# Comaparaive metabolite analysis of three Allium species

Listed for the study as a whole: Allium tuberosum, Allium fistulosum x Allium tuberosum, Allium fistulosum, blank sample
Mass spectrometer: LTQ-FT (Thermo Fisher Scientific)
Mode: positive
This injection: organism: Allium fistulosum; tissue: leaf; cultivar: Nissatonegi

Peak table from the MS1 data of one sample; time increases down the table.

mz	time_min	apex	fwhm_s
380.033	4.31	3.0e4	37
309.994	4.36	3.2e4	15
553.254	4.38	1.4e4	29
1115.020	4.41	1.4e4	31
311.001	4.43	6.9e4	16
816.971	4.43	1.8e4	25
415.198	4.43	1.3e4	29
541.283	4.46	1.7e4	24
311.992	4.48	1.9e4	65
609.230	4.51	1.4e4	16
415.449	4.53	1.7e4	48
829.374	4.63	1.7e4	16
571.329	4.63	1.3e4	9
821.908	4.70	1.6e4	90
1115.561	4.75	4.4e4	168
359.746	4.75	1.5e4	10
1254.540	4.75	1.4e4	25
376.038	4.82	8.4e4	35
810.306	4.82	1.4e4	65
810.294	4.82	1.3e4	10
310.001	4.87	4.2e4	9
235.183	4.92	2.2e4	12
821.399	4.92	1.6e4	28
818.968	4.92	1.3e4	41
844.461	4.92	1.3e4	29
810.321	4.92	1.3e4	13
311.002	4.99	7.8e4	15
267.952	4.99	6.5e4	9
570.327	4.99	5.4e4	93
811.388	4.99	3.8e4	16
829.876	4.99	1.4e4	41
1101.667	5.02	3.2e4	171
553.254	5.02	1.4e4	18
816.972	5.04	1.8e4	53
1218.519	5.04	1.4e4	104
376.039	5.07	1.0e5	32
265.954	5.07	6.8e4	19
309.005	5.17	8.5e4	10
540.614	5.17	5.4e4	23
609.314	5.17	3.3e4	10
